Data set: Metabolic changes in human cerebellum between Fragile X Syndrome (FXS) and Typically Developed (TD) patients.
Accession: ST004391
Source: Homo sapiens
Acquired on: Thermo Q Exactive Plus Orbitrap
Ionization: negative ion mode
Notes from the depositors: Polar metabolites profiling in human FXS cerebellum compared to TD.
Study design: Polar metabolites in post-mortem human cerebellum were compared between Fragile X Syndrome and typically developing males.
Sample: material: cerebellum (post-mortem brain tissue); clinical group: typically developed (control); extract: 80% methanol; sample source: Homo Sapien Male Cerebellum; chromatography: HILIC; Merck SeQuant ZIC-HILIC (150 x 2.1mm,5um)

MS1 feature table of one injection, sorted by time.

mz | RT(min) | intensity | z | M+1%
714.354 | 2.45 | 9.2e4 | 3 | 65
184.097 | 2.45 | 7.6e4 | - | -
170.996 | 2.45 | 7.3e4 | - | -
247.112 | 2.45 | 5.6e4 | 1 | 27
225.089 | 2.45 | 5.1e4 | - | -
293.151 | 2.45 | 3.4e4 | - | -
724.032 | 2.45 | 3.1e4 | - | -
411.094 | 2.45 | 2.9e4 | - | -
588.286 | 2.45 | 2.7e4 | - | -
203.001 | 2.48 | 5.1e4 | - | -
134.922 | 2.48 | 2.8e4 | - | -
90.922 | 2.50 | 9.1e4 | - | -
946.014 | 2.50 | 3.9e4 | - | -
121.028 | 2.53 | 1.9e5 | - | -
151.039 | 2.53 | 3.0e4 | - | -
140.071 | 2.53 | 2.9e4 | - | -
196.010 | 2.55 | 1.0e5 | - | -
164.895 | 2.55 | 3.9e4 | - | -
122.024 | 2.55 | 2.8e4 | - | -
183.138 | 2.55 | 2.4e4 | - | -
134.006 | 2.58 | 1.4e5 | - | -
603.785 | 2.58 | 2.7e4 | 2 | 44
91.021 | 2.60 | 2.0e5 | - | -
241.119 | 2.60 | 4.9e4 | - | -
158.892 | 2.60 | 3.4e4 | - | -
165.055 | 2.60 | 3.0e4 | - | -
120.056 | 2.63 | 2.2e5 | - | -
130.040 | 2.63 | 2.1e5 | - | -
134.035 | 2.63 | 2.1e5 | - | -
146.071 | 2.63 | 9.7e4 | - | -
173.046 | 2.63 | 8.3e4 | - | -
202.073 | 2.63 | 7.1e4 | - | -
131.070 | 2.63 | 6.5e4 | - | -
201.077 | 2.63 | 6.1e4 | - | -
214.073 | 2.63 | 5.9e4 | - | -
225.089 | 2.63 | 5.9e4 | - | -
206.046 | 2.63 | 4.8e4 | - | -
184.062 | 2.63 | 4.5e4 | - | -
230.105 | 2.63 | 4.0e4 | - | -
243.100 | 2.63 | 3.9e4 | - | -
242.105 | 2.63 | 3.8e4 | - | -
102.055 | 2.63 | 3.7e4 | - | -
203.093 | 2.63 | 3.2e4 | - | -
252.100 | 2.63 | 2.9e4 | - | -
255.100 | 2.63 | 2.8e4 | - | -
232.084 | 2.63 | 2.7e4 | - | -
220.065 | 2.67 | 1.8e5 | - | -
150.055 | 2.67 | 3.9e4 | - | -
72.008 | 2.67 | 3.0e4 | - | -
156.066 | 2.70 | 2.7e4 | - | -
118.932 | 2.72 | 2.6e4 | - | -
137.060 | 2.75 | 3.0e4 | - | -
130.050 | 2.75 | 2.5e4 | - | -
132.899 | 2.77 | 3.2e4 | - | -
221.068 | 2.77 | 2.7e4 | - | -
213.149 | 2.77 | 2.5e4 | - | -
319.990 | 2.80 | 3.3e4 | - | -
120.065 | 2.82 | 1.2e5 | - | -
202.054 | 2.82 | 2.5e4 | - | -
107.043 | 2.85 | 1.3e5 | 1 | 12
191.093 | 2.85 | 5.1e4 | - | -
158.071 | 2.85 | 3.9e4 | - | -
105.045 | 2.87 | 1.8e5 | - | -
136.051 | 2.87 | 1.7e5 | - | -
124.051 | 2.87 | 1.3e5 | - | -
173.082 | 2.87 | 8.4e4 | - | -
110.035 | 2.87 | 7.5e4 | - | -
108.055 | 2.87 | 5.1e4 | - | -
216.089 | 2.87 | 4.9e4 | - | -
243.899 | 2.87 | 4.7e4 | - | -
110.024 | 2.87 | 3.6e4 | - | -
120.019 | 2.87 | 3.3e4 | - | -
94.029 | 2.87 | 3.1e4 | - | -
82.028 | 2.89 | 2.0e5 | - | -
90.008 | 2.89 | 1.8e5 | - | -
75.007 | 2.89 | 1.5e5 | - | -
82.040 | 2.89 | 1.5e5 | - | -
100.039 | 2.89 | 5.1e4 | - | -
123.019 | 2.89 | 4.6e4 | - | -
148.039 | 2.89 | 3.7e4 | - | -
169.086 | 2.89 | 2.9e4 | - | -
188.986 | 2.89 | 2.5e4 | - | -
92.024 | 2.92 | 1.9e5 | - | -
99.019 | 2.92 | 1.4e5 | - | -
121.051 | 2.92 | 1.4e5 | - | -
147.067 | 2.92 | 1.3e5 | - | -
175.062 | 2.92 | 1.1e5 | - | -
138.066 | 2.92 | 1.1e5 | - | -
111.055 | 2.92 | 1.1e5 | - | -
177.077 | 2.92 | 9.3e4 | - | -
132.048 | 2.92 | 9.2e4 | - | -
134.071 | 2.92 | 7.4e4 | - | -
94.003 | 2.92 | 7.2e4 | - | -
97.039 | 2.92 | 6.6e4 | - | -
200.094 | 2.92 | 6.3e4 | - | -
152.046 | 2.92 | 6.1e4 | - | -
158.046 | 2.92 | 5.3e4 | - | -
215.140 | 2.92 | 5.3e4 | - | -
140.046 | 2.92 | 5.3e4 | - | -
150.030 | 2.92 | 5.3e4 | - | -
161.082 | 2.92 | 5.2e4 | - | -
164.046 | 2.92 | 5.1e4 | - | -
96.055 | 2.92 | 5.0e4 | - | -
138.030 | 2.92 | 4.8e4 | - | -
174.078 | 2.92 | 4.6e4 | - | -
146.054 | 2.92 | 4.6e4 | - | -
116.024 | 2.92 | 4.3e4 | - | -
132.019 | 2.92 | 3.5e4 | - | -
203.057 | 2.92 | 3.5e4 | - | -
179.057 | 2.92 | 3.3e4 | - | -
139.050 | 2.92 | 3.1e4 | - | -
193.072 | 2.92 | 2.9e4 | - | -
183.138 | 2.92 | 2.7e4 | - | -
95.979 | 2.92 | 2.4e4 | - | -
113.023 | 2.94 | 2.7e4 | - | -
253.050 | 2.94 | 2.6e4 | - | -
114.018 | 2.97 | 1.1e5 | - | -
133.059 | 2.97 | 3.6e4 | - | -
204.089 | 2.97 | 3.3e4 | - | -
122.024 | 2.97 | 3.0e4 | - | -
92.024 | 2.99 | 1.9e5 | - | -
150.066 | 2.99 | 1.7e5 | - | -
123.055 | 2.99 | 1.5e5 | - | -
107.024 | 2.99 | 1.1e5 | - | -
81.044 | 2.99 | 9.8e4 | - | -
189.078 | 2.99 | 9.3e4 | - | -
95.024 | 2.99 | 8.3e4 | - | -
144.056 | 2.99 | 7.6e4 | - | -
127.050 | 2.99 | 4.0e4 | - | -
203.093 | 2.99 | 3.6e4 | - | -
113.034 | 2.99 | 3.5e4 | - | -
196.062 | 2.99 | 3.5e4 | - | -
160.062 | 2.99 | 3.2e4 | - | -
178.061 | 2.99 | 3.1e4 | - | -
100.003 | 2.99 | 2.8e4 | - | -
235.109 | 2.99 | 2.7e4 | - | -
201.089 | 2.99 | 2.7e4 | - | -
148.051 | 3.02 | 2.1e5 | - | -
131.035 | 3.02 | 1.9e5 | - | -
134.035 | 3.02 | 1.9e5 | - | -
171.067 | 3.02 | 1.9e5 | - | -
120.056 | 3.02 | 1.8e5 | - | -
157.051 | 3.02 | 1.7e5 | - | -
163.062 | 3.02 | 1.7e5 | - | -
186.078 | 3.02 | 1.6e5 | - | -
159.067 | 3.02 | 1.4e5 | - | -
118.040 | 3.02 | 1.4e5 | - | -
122.035 | 3.02 | 1.3e5 | - | -
133.051 | 3.02 | 1.3e5 | - | -
180.015 | 3.02 | 1.3e5 | - | -
162.066 | 3.02 | 1.0e5 | - | -
198.078 | 3.02 | 8.9e4 | - | -
172.062 | 3.02 | 8.7e4 | - | -
149.046 | 3.02 | 8.2e4 | - | -
108.019 | 3.02 | 8.0e4 | - | -
93.008 | 3.02 | 7.2e4 | - | -
213.089 | 3.02 | 6.8e4 | - | -
187.062 | 3.02 | 6.6e4 | - | -
161.046 | 3.02 | 6.2e4 | - | -
202.073 | 3.02 | 6.2e4 | - | -
190.073 | 3.02 | 6.0e4 | - | -
165.077 | 3.02 | 5.8e4 | - | -
184.062 | 3.02 | 5.6e4 | - | -
212.094 | 3.02 | 5.6e4 | - | -
135.030 | 3.02 | 4.8e4 | - | -
210.078 | 3.02 | 4.8e4 | - | -
162.078 | 3.02 | 4.6e4 | - | -
146.035 | 3.02 | 4.4e4 | - | -
119.024 | 3.02 | 4.1e4 | - | -
112.039 | 3.02 | 3.9e4 | - | -
183.067 | 3.02 | 3.8e4 | - | -
214.073 | 3.02 | 3.8e4 | - | -
164.082 | 3.02 | 3.5e4 | - | -
119.060 | 3.02 | 3.5e4 | - | -
174.066 | 3.02 | 3.3e4 | - | -
211.073 | 3.02 | 2.9e4 | - | -
84.027 | 3.02 | 2.7e4 | - | -
156.056 | 3.02 | 2.7e4 | - | -
223.073 | 3.02 | 2.5e4 | - | -
84.008 | 3.04 | 2.0e5 | - | -
101.060 | 3.04 | 1.8e5 | - | -
173.118 | 3.04 | 2.6e4 | - | -
178.050 | 3.06 | 6.0e4 | - | -
142.050 | 3.09 | 7.3e4 | - | -
139.006 | 3.09 | 3.1e4 | - | -
97.028 | 3.09 | 2.6e4 | - | -
121.040 | 3.11 | 1.7e5 | - | -
289.980 | 3.11 | 1.6e5 | - | -
202.054 | 3.11 | 3.8e4 | - | -
155.070 | 3.11 | 2.5e4 | - | -
131.035 | 3.14 | 1.6e5 | - | -
148.043 | 3.14 | 5.4e4 | - | -
275.104 | 3.14 | 4.6e4 | 1 | 17
122.032 | 3.14 | 3.6e4 | - | -
113.034 | 3.14 | 3.6e4 | - | -
133.086 | 3.14 | 3.0e4 | - | -
275.032 | 3.14 | 2.7e4 | - | -
263.104 | 3.14 | 1.3e5 | - | -
288.018 | 3.16 | 2.6e4 | - | -
164.038 | 3.19 | 2.8e4 | - | -
